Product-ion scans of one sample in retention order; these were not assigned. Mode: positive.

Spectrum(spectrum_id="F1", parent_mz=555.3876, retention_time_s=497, mass_to_charge=[90.0881, 101.0626, 106.0605, 123.0817, 133.0643, 151.1065, 168.1135, 190.1214, 198.1866, 202.1653, 231.0810, 265.2570, 279.2739, 285.3025, 301.1773, 311.3043, 339.3279, 362.3012, 369.3399, 381.2185, 406.2712, 414.3406, 423.3596, 451.4027, 454.2504, 469.0142, 498.4398, 506.3083, 516.4752, 519.4471, 524.1594, 552.3950, 553.3739, 553.4012, 553.8745, 555.3865], int=[23, 27, 36, 30, 28, 26, 23, 26, 23, 22, 31, 28, 24, 21, 26, 49, 22, 37, 21, 21, 27, 22, 28, 21, 29, 26, 30, 24, 35, 27, 44, 39, 268, 171, 81, 1000])

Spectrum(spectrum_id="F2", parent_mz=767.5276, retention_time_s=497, mass_to_charge=[89.0572, 117.0893, 146.1115, 157.1239, 175.1361, 215.1261, 233.1711, 277.2326, 309.2781, 311.2971, 312.2943, 337.2719, 375.9299, 387.2041, 437.2359, 481.3484, 484.3274, 493.3860, 505.3652, 682.9352, 694.9638, 747.5493, 748.4838, 751.7908, 757.4518, 763.4805, 763.9576, 764.0280, 764.4865, 764.5468, 764.9878, 765.4946, 765.5594, 765.9305, 765.9933, 767.5279], int=[50, 124, 48, 50, 140, 118, 46, 46, 52, 182, 136, 63, 50, 54, 49, 49, 46, 46, 54, 57, 60, 57, 56, 48, 62, 62, 50, 71, 180, 50, 110, 147, 352, 56, 85, 1000])

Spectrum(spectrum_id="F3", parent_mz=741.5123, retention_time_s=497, mass_to_charge=[152.1239, 171.1409, 199.1352, 215.1368, 271.1174, 309.2838, 310.2822, 311.2917, 399.2050, 399.2342, 400.2559, 458.2485, 539.3792, 553.4099, 724.5464, 726.0110, 726.4737, 737.5133, 737.5477, 737.6196, 737.9876, 738.4228, 738.4804, 738.5366, 738.5905, 738.6262, 738.9575, 739.4759, 739.5854, 739.7350, 739.9330, 739.9948, 741.5133], int=[15, 18, 15, 10, 11, 37, 10, 17, 12, 11, 11, 11, 11, 17, 12, 10, 10, 23, 20, 15, 13, 11, 41, 36, 13, 19, 25, 72, 15, 10, 13, 10, 1000])

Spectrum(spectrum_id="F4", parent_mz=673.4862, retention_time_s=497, mass_to_charge=[85.0330, 117.0893, 155.0618, 171.1154, 175.0996, 183.1031, 215.1303, 220.0586, 227.1193, 283.2670, 309.2794, 310.2835, 311.2872, 312.2850, 339.3237, 339.3431, 354.6984, 373.2321, 399.2710, 417.2231, 497.3326, 589.3160, 591.9006, 648.4013, 654.5268, 657.4826, 670.4391, 670.5393, 670.9655, 671.4042, 671.4586, 671.5085, 671.9101, 671.9549, 673.4832], int=[30, 26, 24, 24, 24, 24, 32, 24, 27, 43, 40, 30, 26, 27, 24, 24, 24, 35, 26, 35, 24, 21, 30, 24, 25, 31, 68, 25, 24, 23, 120, 30, 46, 38, 1000])

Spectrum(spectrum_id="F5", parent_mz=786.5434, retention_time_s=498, mass_to_charge=[87.0448, 133.0861, 184.0742, 199.1318, 244.0480, 244.1539, 261.2191, 277.1828, 283.1117, 309.2746, 310.2804, 311.2893, 319.2210, 561.4055, 615.4510, 647.4608, 698.9516, 701.4754, 704.4494, 749.5383, 754.9483, 782.4691, 782.5269, 782.9932, 783.4880, 783.5363, 783.5820, 783.8307, 783.8940, 783.9803, 784.4959, 784.5507, 784.6052, 784.8716, 784.9936, 786.5368], int=[49, 68, 48, 53, 37, 37, 53, 45, 41, 59, 37, 117, 40, 39, 39, 44, 43, 43, 54, 59, 43, 77, 119, 196, 270, 210, 85, 74, 50, 74, 76, 119, 42, 44, 58, 1000])

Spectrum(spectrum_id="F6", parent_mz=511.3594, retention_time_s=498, mass_to_charge=[123.0382, 165.0888, 172.1161, 179.1042, 181.1053, 193.0845, 197.0915, 199.1307, 209.1156, 231.1753, 251.0356, 251.0887, 267.1257, 273.1690, 309.2742, 322.0741, 327.2062, 339.3295, 371.2153, 380.3083, 441.1862, 452.2093, 455.2822, 463.3196, 472.3175, 494.3908, 495.4002, 507.0258, 508.3952, 508.7164, 509.2604, 509.3378, 509.3884, 509.5963, 509.8324, 511.3635], int=[21, 22, 18, 26, 34, 23, 25, 39, 64, 19, 23, 21, 18, 20, 32, 19, 27, 21, 31, 19, 19, 31, 20, 22, 30, 21, 29, 22, 25, 22, 22, 76, 59, 21, 24, 1000])

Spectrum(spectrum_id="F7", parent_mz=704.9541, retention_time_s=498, mass_to_charge=[113.1325, 162.0978, 171.1446, 185.1259, 187.0781, 228.1550, 283.2005, 307.2743, 309.2761, 310.2834, 381.2451, 384.2524, 396.3280, 421.2470, 423.3673, 474.8463, 570.4271, 621.4067, 625.3311, 700.7734, 701.4495, 701.4929, 701.9714, 702.3765, 702.4739, 702.5604, 702.9348, 703.1241, 704.9471], int=[90, 99, 333, 99, 96, 106, 90, 115, 385, 423, 90, 119, 99, 151, 106, 112, 106, 109, 106, 109, 436, 481, 366, 119, 503, 125, 272, 93, 1000])

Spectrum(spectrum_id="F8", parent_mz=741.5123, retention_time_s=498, mass_to_charge=[131.1028, 133.0843, 138.1008, 139.1226, 175.1306, 199.1329, 211.1317, 211.1981, 215.1266, 219.1447, 235.1506, 307.2654, 309.2784, 311.2961, 312.3000, 321.2414, 326.2791, 353.2435, 365.3562, 419.3295, 424.2549, 437.3330, 473.1533, 477.3330, 536.2779, 640.3654, 659.9431, 737.4869, 737.9627, 738.4686, 738.5536, 738.9620, 739.4796, 739.6027, 739.9710, 741.5106], int=[12, 28, 14, 12, 15, 26, 19, 12, 18, 12, 13, 12, 33, 17, 18, 12, 13, 14, 12, 14, 12, 12, 12, 12, 12, 12, 12, 17, 14, 42, 15, 23, 66, 25, 31, 1000])

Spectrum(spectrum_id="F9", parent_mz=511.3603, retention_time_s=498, mass_to_charge=[108.0830, 127.1487, 139.1465, 165.0893, 175.1338, 190.0428, 191.1129, 193.1903, 199.1288, 200.1628, 203.1825, 207.1369, 211.1367, 213.1603, 221.1139, 224.1377, 239.1504, 246.0196, 251.1976, 254.1171, 263.1625, 265.1772, 271.1532, 339.3051, 355.2770, 371.2235, 383.2893, 479.3571, 492.3730, 493.4001, 508.4426, 508.5828, 509.3526, 509.3747, 509.8412, 511.3639], int=[33, 27, 23, 31, 45, 34, 42, 23, 24, 32, 42, 38, 36, 39, 28, 28, 42, 31, 42, 24, 28, 27, 57, 31, 29, 25, 39, 28, 27, 41, 28, 48, 112, 121, 79, 1000])

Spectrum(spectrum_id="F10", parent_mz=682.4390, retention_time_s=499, mass_to_charge=[87.0436, 127.1164, 133.0866, 171.0947, 171.1364, 177.1021, 184.0726, 191.1828, 213.1113, 215.1374, 227.1225, 260.1560, 283.2608, 285.1365, 291.1925, 309.2827, 310.2863, 323.2568, 443.3422, 523.3306, 617.4258, 645.4209, 667.4711, 678.4720, 678.9522, 679.3994, 679.4654, 679.9470, 680.4380, 680.4780, 680.5403, 680.9161, 682.4391], int=[90, 78, 188, 90, 204, 85, 198, 75, 93, 75, 226, 80, 163, 90, 116, 362, 93, 116, 75, 75, 75, 75, 83, 141, 105, 93, 698, 241, 404, 427, 88, 216, 1000])

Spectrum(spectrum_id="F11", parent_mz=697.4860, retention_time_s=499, mass_to_charge=[121.0633, 151.0703, 155.0681, 169.1158, 185.1402, 189.1271, 191.1077, 199.1302, 217.1043, 242.1423, 268.1549, 280.2543, 283.1952, 283.2637, 301.1535, 303.1330, 307.2660, 309.2720, 311.2881, 323.9509, 395.2101, 426.3571, 439.2621, 450.4170, 499.8091, 504.2743, 575.3196, 679.5413, 694.4307, 694.5498, 694.7266, 694.9393, 695.4646, 695.5975, 695.9523, 697.4874], int=[13, 11, 10, 14, 11, 11, 13, 11, 18, 11, 11, 11, 14, 20, 14, 10, 10, 15, 26, 12, 12, 16, 17, 10, 12, 12, 14, 12, 37, 17, 13, 19, 63, 19, 19, 1000])

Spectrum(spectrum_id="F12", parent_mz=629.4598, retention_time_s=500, mass_to_charge=[85.0669, 86.1047, 123.1163, 137.0662, 147.0836, 149.1303, 157.0997, 162.1476, 169.1217, 171.1193, 209.0898, 231.1592, 257.1580, 261.2053, 269.1905, 279.2315, 282.1085, 283.2597, 289.1642, 297.2797, 307.2556, 311.2966, 314.2900, 339.3171, 391.1903, 393.8124, 403.2704, 438.3463, 473.2973, 612.4951, 625.9117, 626.3999, 626.4555, 627.4528, 627.8928, 629.4585], int=[18, 16, 15, 18, 17, 25, 17, 27, 22, 14, 15, 16, 18, 17, 36, 15, 18, 20, 14, 17, 20, 35, 17, 19, 17, 20, 17, 20, 15, 19, 33, 37, 27, 101, 16, 1000])

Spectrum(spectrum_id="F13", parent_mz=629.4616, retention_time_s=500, mass_to_charge=[75.0687, 83.0864, 84.0533, 119.0860, 123.1185, 152.1138, 171.1358, 182.0766, 188.0865, 215.0904, 241.1480, 277.1948, 289.2440, 295.2332, 308.1384, 309.2770, 311.2874, 325.2776, 384.3163, 389.2281, 440.3536, 443.3740, 468.3673, 469.3920, 485.3378, 589.7127, 614.4333, 625.9153, 626.3088, 626.4706, 626.5271, 626.9106, 627.3763, 627.4733, 627.9146, 629.4599], int=[37, 33, 28, 33, 24, 23, 35, 22, 30, 28, 24, 39, 25, 31, 39, 59, 69, 23, 31, 37, 23, 29, 28, 25, 33, 25, 24, 25, 27, 36, 31, 46, 43, 81, 23, 1000])

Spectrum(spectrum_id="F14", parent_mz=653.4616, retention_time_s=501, mass_to_charge=[97.0940, 123.1177, 133.0988, 139.0740, 149.0735, 160.9858, 168.0665, 171.1035, 171.1387, 206.1391, 211.0972, 213.1426, 227.1284, 239.1628, 293.3287, 297.3030, 309.2813, 311.2906, 339.3200, 352.7117, 381.2339, 399.2342, 400.2155, 412.3768, 467.3678, 483.3752, 484.3665, 523.3717, 529.3679, 649.9194, 650.4723, 650.5278, 651.4498, 651.5776, 651.9398, 653.4579], int=[20, 17, 17, 14, 16, 14, 17, 45, 15, 15, 15, 17, 43, 16, 16, 21, 26, 23, 17, 18, 20, 52, 16, 17, 23, 32, 20, 18, 29, 38, 25, 15, 119, 21, 34, 1000])

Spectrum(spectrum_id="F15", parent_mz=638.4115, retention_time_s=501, mass_to_charge=[101.0589, 133.0834, 135.0025, 147.1103, 157.0681, 171.1341, 175.1107, 177.1097, 191.1278, 195.0315, 201.1244, 203.1534, 207.1069, 209.0643, 209.1622, 211.0920, 259.1530, 283.2596, 291.2069, 299.1772, 306.2436, 309.2762, 310.2758, 311.2938, 327.1465, 423.3628, 438.2177, 527.3919, 601.4612, 634.4745, 635.4442, 635.9415, 636.0555, 636.4389, 636.4777, 638.4156], int=[89, 143, 56, 69, 65, 100, 58, 63, 63, 80, 56, 67, 58, 61, 78, 136, 56, 89, 58, 58, 71, 227, 61, 65, 87, 171, 58, 65, 69, 74, 394, 125, 58, 128, 110, 1000])

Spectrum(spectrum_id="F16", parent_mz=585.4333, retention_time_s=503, mass_to_charge=[99.0479, 107.0494, 164.1454, 166.0945, 171.1369, 173.1367, 203.0986, 239.1494, 266.1853, 283.2689, 309.2787, 310.2837, 311.2984, 320.1645, 323.0821, 325.3025, 345.1968, 371.2194, 397.0414, 398.3664, 489.3471, 511.4792, 513.4343, 528.3959, 550.5413, 558.0218, 558.3979, 571.4628, 582.3876, 582.4339, 582.8986, 583.3232, 583.3569, 583.4012, 583.4555, 585.4325], int=[42, 28, 25, 34, 43, 31, 37, 25, 28, 35, 34, 40, 61, 34, 26, 32, 26, 41, 25, 32, 27, 29, 31, 29, 26, 89, 27, 27, 67, 54, 35, 42, 35, 74, 65, 1000])

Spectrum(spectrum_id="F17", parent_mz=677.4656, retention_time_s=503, mass_to_charge=[83.0864, 89.0535, 100.0769, 111.0800, 121.1000, 153.0976, 175.1133, 179.1075, 211.0982, 283.2603, 292.2303, 303.1362, 309.2791, 311.2937, 323.2541, 339.3258, 411.1858, 418.2372, 421.2224, 476.2696, 505.3548, 519.3874, 545.3662, 549.9787, 584.3821, 658.4833, 673.4549, 673.9313, 674.4649, 674.7729, 674.9484, 675.4415, 675.4839, 675.5662, 675.7787, 677.4679], int=[41, 76, 39, 45, 42, 41, 45, 47, 64, 64, 39, 41, 145, 107, 42, 42, 41, 45, 50, 39, 50, 45, 45, 50, 59, 68, 54, 104, 126, 44, 50, 136, 132, 47, 54, 1000])

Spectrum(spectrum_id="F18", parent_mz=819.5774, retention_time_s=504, mass_to_charge=[133.0831, 164.0749, 171.1232, 183.1317, 189.1611, 197.1421, 199.1340, 215.1279, 220.1388, 239.1711, 254.1958, 277.2081, 309.1532, 309.2808, 312.2968, 329.2052, 340.2052, 429.3719, 430.3643, 637.3869, 639.4593, 815.5394, 815.5753, 815.6283, 816.0257, 816.0623, 816.1078, 816.4446, 816.5023, 816.5673, 816.6315, 816.9966, 817.5122, 817.5735, 818.0347, 819.5800], int=[19, 19, 23, 17, 17, 20, 21, 23, 17, 42, 19, 18, 19, 38, 17, 17, 17, 41, 17, 25, 17, 59, 63, 33, 42, 51, 39, 20, 113, 106, 21, 22, 62, 84, 47, 1000])

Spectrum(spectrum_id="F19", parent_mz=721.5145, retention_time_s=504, mass_to_charge=[115.0794, 117.0924, 171.0585, 183.0860, 184.0744, 188.0671, 215.1260, 227.1288, 297.2744, 309.2693, 311.2925, 339.3427, 403.2862, 415.2291, 437.2278, 515.2680, 523.4422, 533.3723, 534.3781, 616.3286, 622.0377, 645.9100, 681.9612, 699.0494, 701.5497, 703.4833, 717.5388, 717.9648, 718.1732, 718.4533, 718.5178, 718.9977, 719.4561, 719.5138, 719.9691, 721.5153], int=[24, 29, 39, 29, 48, 29, 30, 51, 30, 48, 49, 43, 27, 36, 46, 35, 29, 42, 69, 25, 30, 43, 27, 25, 32, 25, 39, 83, 28, 49, 114, 61, 119, 99, 40, 1000])

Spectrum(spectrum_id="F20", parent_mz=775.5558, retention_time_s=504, mass_to_charge=[99.0859, 115.0745, 117.0837, 127.1122, 175.1387, 184.0738, 192.1502, 215.1264, 215.1465, 239.1599, 245.2260, 273.1816, 283.2613, 309.2712, 311.2947, 337.2453, 340.3212, 389.2690, 455.2924, 483.3679, 529.2653, 612.5260, 753.5116, 756.5435, 757.5688, 771.5200, 772.0135, 772.5060, 772.9799, 773.0395, 773.5396, 773.8061, 774.0158, 775.5533], int=[15, 12, 14, 14, 16, 17, 12, 19, 16, 12, 12, 15, 26, 11, 23, 12, 13, 14, 11, 14, 19, 18, 14, 17, 14, 65, 62, 55, 32, 19, 80, 17, 17, 1000])

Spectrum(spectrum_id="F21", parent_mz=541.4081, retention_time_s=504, mass_to_charge=[89.0620, 90.0648, 97.1012, 123.0833, 131.0690, 138.0919, 173.1175, 175.1094, 182.1271, 191.1100, 191.1709, 195.1026, 215.1788, 229.1988, 241.1924, 252.0902, 265.2503, 282.2810, 283.2633, 311.2745, 339.3211, 341.2632, 364.2703, 404.3043, 419.2708, 453.2081, 459.3354, 459.4240, 518.2938, 522.4508, 532.8774, 538.2795, 538.3933, 539.4295, 539.8613, 541.4095], int=[33, 26, 17, 23, 21, 23, 20, 20, 17, 18, 22, 17, 20, 16, 18, 21, 18, 30, 29, 15, 17, 15, 16, 16, 16, 15, 18, 18, 25, 20, 22, 21, 16, 53, 16, 1000])

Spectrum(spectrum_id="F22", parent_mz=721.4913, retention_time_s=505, mass_to_charge=[85.0995, 89.0574, 99.0446, 126.0677, 126.0852, 133.0874, 159.1182, 189.1522, 194.1226, 265.2508, 309.2746, 311.2904, 339.3394, 411.3755, 437.2196, 438.2180, 445.3080, 481.3798, 483.3641, 533.3797, 570.3569, 591.3257, 595.3813, 635.4136, 683.4374, 712.8480, 717.4658, 717.5571, 717.9412, 718.4559, 718.5588, 718.9448, 719.3605, 719.4557, 719.5053, 719.9753], int=[180, 256, 430, 174, 174, 174, 203, 238, 192, 343, 209, 401, 186, 174, 267, 180, 192, 238, 198, 314, 174, 174, 209, 320, 174, 198, 221, 221, 203, 355, 854, 250, 192, 390, 1000, 378])

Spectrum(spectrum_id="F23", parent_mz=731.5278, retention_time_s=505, mass_to_charge=[117.0909, 127.0373, 145.1027, 161.1293, 171.1011, 183.0830, 186.1174, 309.2744, 311.2956, 331.1589, 340.3307, 349.2771, 401.2969, 403.2770, 415.3454, 419.2303, 543.2175, 687.9994, 697.5502, 700.9377, 711.1078, 721.5281, 728.4752, 728.5714, 728.9695, 729.4586, 729.5318, 729.9446, 730.0031, 731.5269], int=[18, 9, 16, 9, 9, 10, 11, 11, 19, 13, 26, 9, 9, 9, 9, 17, 10, 9, 9, 10, 9, 11, 17, 16, 21, 34, 55, 27, 19, 1000])

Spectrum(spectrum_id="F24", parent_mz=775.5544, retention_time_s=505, mass_to_charge=[99.0850, 117.0892, 171.1068, 184.0712, 215.1502, 227.1297, 231.2038, 259.1613, 275.2010, 283.2852, 305.8948, 310.2787, 311.2682, 311.2925, 340.3200, 411.3654, 439.2731, 463.3839, 481.2365, 555.4294, 612.9062, 619.4023, 719.9888, 722.0355, 748.5110, 756.5826, 771.5168, 771.5769, 772.0197, 772.4067, 772.5066, 773.0211, 773.5277, 773.8089, 773.9905, 775.5540], int=[30, 23, 29, 27, 30, 30, 26, 27, 23, 27, 35, 24, 21, 25, 25, 33, 24, 26, 21, 28, 31, 22, 21, 28, 22, 23, 121, 64, 84, 21, 112, 35, 121, 29, 30, 1000])

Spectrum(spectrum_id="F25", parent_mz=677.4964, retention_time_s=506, mass_to_charge=[87.0457, 127.1172, 151.1514, 165.1236, 171.0976, 176.1328, 197.0490, 197.1149, 203.1855, 209.1166, 230.1507, 237.1548, 249.1166, 264.1888, 287.1440, 309.2871, 375.2422, 391.1643, 429.2599, 523.3684, 592.3862, 632.8945, 673.4789, 673.9410, 674.4430, 674.4651, 674.5101, 674.9052, 674.9542, 675.1172, 675.4318, 675.4843, 675.6448, 675.9225, 677.4940], int=[33, 31, 37, 31, 26, 26, 27, 29, 35, 28, 27, 26, 27, 30, 41, 33, 29, 30, 35, 48, 26, 25, 33, 51, 86, 93, 81, 48, 26, 30, 88, 73, 29, 31, 1000])

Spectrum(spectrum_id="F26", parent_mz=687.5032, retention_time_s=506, mass_to_charge=[108.0841, 149.0444, 169.1911, 197.0819, 207.0316, 209.0131, 223.0615, 236.1530, 250.9637, 286.0161, 293.1359, 293.2098, 298.0785, 309.2799, 328.2986, 338.2473, 340.3247, 341.0186, 355.0709, 357.0609, 371.1181, 375.2205, 386.2513, 402.3640, 429.0867, 430.0928, 445.1218, 474.3224, 485.2715, 684.5006, 684.5510, 684.9477, 685.4200, 685.4916, 685.9437, 687.5016], int=[14, 25, 13, 11, 13, 13, 17, 12, 13, 11, 12, 18, 14, 24, 11, 12, 19, 13, 37, 13, 17, 18, 12, 13, 50, 22, 30, 16, 11, 42, 18, 12, 11, 122, 27, 1000])

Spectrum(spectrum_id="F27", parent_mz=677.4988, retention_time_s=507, mass_to_charge=[85.0989, 115.0692, 127.1084, 147.1229, 179.1246, 188.0691, 215.1200, 227.1370, 237.1519, 273.1913, 283.2611, 307.2603, 311.3042, 323.2438, 339.3221, 359.2282, 403.3431, 437.3995, 493.4009, 527.2575, 592.4088, 597.3543, 597.4012, 622.9487, 660.4748, 673.4545, 673.9418, 674.4415, 674.6051, 674.6449, 674.7460, 674.9364, 675.4248, 675.4722, 675.5858, 677.4972], int=[28, 26, 27, 27, 25, 32, 27, 34, 27, 27, 46, 40, 58, 26, 64, 27, 30, 25, 35, 27, 31, 29, 35, 27, 28, 40, 29, 67, 34, 52, 28, 43, 43, 109, 36, 1000])

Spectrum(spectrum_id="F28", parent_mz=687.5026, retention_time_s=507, mass_to_charge=[149.0464, 204.1408, 205.0916, 233.1192, 280.2643, 295.1820, 299.2372, 319.2141, 320.0025, 336.2533, 340.3300, 355.0786, 371.1015, 396.2866, 402.2157, 429.0950, 445.1357, 446.1282, 458.2496, 507.3649, 522.1239, 557.3778, 572.3709, 601.4750, 619.9420, 640.0123, 665.4168, 678.8298, 682.1491, 683.9241, 684.4783, 684.9483, 685.4846, 685.5853, 685.9409, 687.5012], int=[12, 9, 7, 7, 7, 8, 6, 7, 8, 6, 15, 8, 7, 6, 6, 8, 7, 12, 6, 6, 7, 6, 6, 7, 6, 8, 7, 6, 7, 8, 11, 9, 62, 6, 7, 1000])

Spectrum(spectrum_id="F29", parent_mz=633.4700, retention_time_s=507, mass_to_charge=[151.1136, 155.0664, 155.1033, 167.1074, 187.1081, 195.9727, 203.1031, 205.1176, 211.0925, 211.1121, 215.0849, 237.2673, 242.2600, 283.2702, 285.2744, 289.1553, 301.1654, 309.2762, 311.1921, 311.2922, 318.1758, 320.2326, 328.2954, 352.3285, 360.1781, 381.1914, 479.2469, 605.3893, 609.7411, 615.5343, 629.4248, 630.4096, 630.8657, 631.4436, 631.9385, 633.4680], int=[20, 33, 32, 29, 21, 33, 20, 28, 28, 22, 21, 39, 32, 24, 20, 24, 28, 66, 20, 31, 21, 25, 21, 19, 20, 20, 25, 24, 20, 22, 20, 66, 21, 124, 46, 1000])

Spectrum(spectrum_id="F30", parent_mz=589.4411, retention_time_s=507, mass_to_charge=[81.0718, 99.0735, 108.0854, 115.1063, 127.1472, 147.1222, 157.0812, 164.0811, 167.1412, 173.0922, 204.9640, 259.1416, 277.2187, 291.2078, 308.2615, 309.2794, 312.2994, 345.2961, 351.9463, 408.7961, 411.3564, 427.3766, 443.3388, 455.9867, 463.2946, 532.4188, 558.0092, 570.4632, 586.0459, 586.3177, 586.4090, 586.9626, 587.2821, 587.4131, 587.4960, 589.4449], int=[24, 24, 33, 24, 26, 24, 24, 24, 29, 24, 25, 26, 28, 35, 31, 57, 46, 30, 25, 27, 68, 41, 36, 38, 31, 25, 47, 59, 51, 31, 42, 24, 30, 68, 65, 1000])

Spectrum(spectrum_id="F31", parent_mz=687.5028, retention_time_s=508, mass_to_charge=[125.0659, 139.1108, 147.1181, 157.1199, 163.1417, 165.0900, 195.0994, 237.1193, 285.2853, 293.1952, 299.2645, 309.2806, 316.7294, 323.2332, 323.2547, 328.2565, 339.3251, 340.3222, 373.1962, 375.1965, 387.1924, 394.2271, 395.2930, 459.4209, 483.3691, 522.3053, 604.9099, 663.4449, 681.9739, 684.4497, 684.9514, 685.3681, 685.4846, 685.9546, 687.5008], int=[10, 23, 10, 16, 10, 9, 13, 10, 12, 10, 10, 31, 10, 10, 10, 11, 15, 12, 13, 25, 9, 10, 11, 10, 11, 9, 11, 11, 11, 22, 23, 24, 104, 14, 1000])

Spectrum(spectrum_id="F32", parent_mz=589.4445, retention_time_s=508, mass_to_charge=[111.1155, 117.0886, 123.1160, 142.0566, 145.1230, 173.0824, 227.1389, 243.1611, 255.2045, 261.1603, 269.2204, 307.1813, 311.2611, 311.2911, 317.1776, 335.2244, 349.1065, 364.1981, 411.3552, 411.9921, 420.2679, 427.3934, 439.2567, 441.2029, 473.4155, 523.3971, 558.0010, 569.3159, 570.4481, 586.0488, 586.3634, 586.4195, 586.4968, 587.2702, 587.4109, 589.4448], int=[22, 57, 21, 19, 18, 20, 21, 22, 32, 19, 18, 25, 22, 53, 20, 27, 20, 31, 36, 20, 20, 19, 26, 20, 26, 23, 36, 19, 20, 50, 27, 28, 32, 32, 47, 1000])

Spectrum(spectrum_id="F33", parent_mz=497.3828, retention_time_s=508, mass_to_charge=[145.1218, 151.0696, 161.1048, 168.0410, 177.1149, 189.1657, 199.1102, 227.2003, 247.1702, 253.1086, 273.1124, 284.8082, 328.1003, 389.1743, 435.3341, 450.1764, 454.3584, 494.2855, 494.3340, 494.5648, 494.7606, 494.8433, 495.2772, 495.3469, 495.4135, 495.5744, 497.3817], int=[79, 67, 48, 70, 59, 70, 56, 62, 51, 67, 93, 48, 62, 53, 45, 48, 81, 59, 112, 98, 84, 118, 118, 101, 87, 51, 1000])

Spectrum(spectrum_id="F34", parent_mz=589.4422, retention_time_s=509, mass_to_charge=[117.0927, 124.0770, 166.0902, 173.0537, 177.1145, 189.1635, 231.1952, 244.1209, 250.2227, 276.2181, 291.2198, 301.2302, 307.3156, 311.2869, 335.1875, 339.3239, 342.3295, 345.7822, 357.2662, 365.2862, 395.3640, 411.3706, 413.3890, 427.3528, 451.2468, 503.3268, 558.0189, 586.0402, 586.1072, 586.3837, 586.4822, 587.3798, 587.4194, 587.4523, 587.9080, 589.4443], int=[23, 21, 21, 25, 23, 27, 23, 21, 31, 20, 27, 27, 24, 22, 27, 48, 20, 27, 25, 24, 36, 38, 35, 35, 21, 28, 39, 53, 28, 60, 30, 31, 47, 30, 22, 1000])

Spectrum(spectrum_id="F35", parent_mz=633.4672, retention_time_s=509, mass_to_charge=[81.0697, 105.0706, 109.0295, 113.1272, 160.1267, 171.0555, 171.1398, 175.1111, 184.0760, 215.1323, 233.1322, 241.2589, 251.2044, 275.0923, 309.2829, 311.2878, 311.3170, 313.2528, 339.3216, 341.2720, 367.3605, 374.3901, 417.2537, 421.3563, 479.3485, 508.3295, 547.3592, 619.4070, 630.4652, 630.5057, 630.7292, 630.9030, 630.9358, 631.4506, 631.9458, 633.4689], int=[19, 22, 20, 21, 24, 21, 21, 19, 22, 19, 19, 34, 24, 24, 79, 51, 25, 20, 33, 19, 19, 19, 27, 29, 21, 32, 34, 21, 36, 44, 27, 31, 36, 86, 20, 1000])

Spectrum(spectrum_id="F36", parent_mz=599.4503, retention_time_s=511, mass_to_charge=[82.0669, 111.0788, 137.1047, 164.1090, 173.0982, 177.1627, 179.0713, 183.1343, 185.1368, 187.1537, 191.1525, 197.1285, 198.1383, 214.1445, 252.1731, 283.2597, 287.1445, 313.2794, 326.8356, 347.0809, 353.2749, 365.2422, 380.3251, 401.3375, 425.3747, 454.3922, 498.3011, 519.4097, 558.0070, 580.4433, 581.1328, 581.4731, 595.8702, 596.4753, 597.4356, 599.4501], int=[10, 15, 12, 8, 13, 10, 11, 8, 9, 9, 11, 8, 9, 14, 20, 9, 16, 8, 14, 9, 8, 8, 9, 14, 10, 13, 10, 12, 15, 13, 10, 10, 9, 12, 45, 1000])

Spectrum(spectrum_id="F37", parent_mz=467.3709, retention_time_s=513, mass_to_charge=[94.0643, 99.0337, 133.1037, 139.1417, 165.1627, 181.1616, 191.1697, 207.0110, 245.0980, 266.2256, 283.1673, 284.8143, 407.3647, 408.2601, 411.3249, 429.2990, 464.3868, 465.1870, 465.2209, 465.3441, 465.3946, 465.4251, 467.3708], int=[32, 31, 36, 39, 24, 23, 33, 27, 40, 40, 27, 28, 27, 27, 29, 25, 36, 21, 27, 24, 36, 27, 1000])

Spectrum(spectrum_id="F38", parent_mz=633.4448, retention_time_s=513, mass_to_charge=[95.0918, 125.0888, 128.1154, 131.1060, 149.0567, 155.1437, 171.1312, 193.1149, 205.1895, 211.0930, 212.0980, 215.1431, 233.2390, 293.2075, 311.2843, 319.2335, 331.2273, 345.2112, 347.3012, 364.2875, 367.3631, 375.2033, 377.2249, 401.2534, 413.3700, 445.3447, 446.3507, 522.1859, 558.6516, 615.4960, 629.9208, 630.4690, 630.5029, 631.4403, 631.9323, 633.4520], int=[44, 32, 37, 44, 34, 32, 56, 32, 38, 171, 89, 58, 33, 36, 58, 56, 34, 38, 34, 33, 33, 57, 43, 34, 47, 62, 36, 43, 38, 36, 72, 59, 84, 100, 57, 1000])

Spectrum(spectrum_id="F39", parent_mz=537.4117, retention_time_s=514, mass_to_charge=[97.1012, 99.1178, 105.0706, 117.0909, 127.0764, 156.1547, 161.0948, 165.0896, 176.1482, 197.1312, 203.0474, 225.1086, 233.1925, 243.1289, 244.1807, 279.1881, 282.2661, 283.2615, 287.0060, 299.3119, 311.1614, 311.2967, 312.2975, 313.3141, 366.3145, 368.1839, 389.2544, 390.2812, 397.3450, 398.4107, 455.2878, 499.0837, 534.8472, 535.3381, 535.3831, 537.4160], int=[32, 42, 41, 36, 54, 51, 34, 30, 30, 30, 37, 37, 49, 37, 46, 46, 37, 36, 42, 36, 46, 30, 41, 46, 37, 30, 34, 39, 46, 69, 44, 51, 66, 76, 51, 1000])

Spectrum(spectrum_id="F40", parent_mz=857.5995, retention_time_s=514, mass_to_charge=[133.1044, 173.0438, 183.1379, 229.1360, 283.0190, 300.1907, 307.2661, 309.2800, 311.2878, 326.2836, 349.2267, 391.2163, 412.0807, 473.8550, 501.7696, 599.3347, 635.4263, 657.3715, 709.9813, 767.4814, 771.4955, 772.4724, 772.9972, 778.5067, 783.0187, 813.5284, 853.5307, 853.5812, 854.5494, 854.6081, 855.0303, 855.5458, 855.6732, 855.8828, 856.0540, 857.5948], int=[59, 51, 57, 51, 69, 76, 55, 175, 76, 63, 61, 70, 51, 61, 55, 61, 88, 61, 70, 55, 63, 53, 91, 63, 51, 51, 118, 221, 135, 112, 116, 278, 51, 55, 128, 1000])
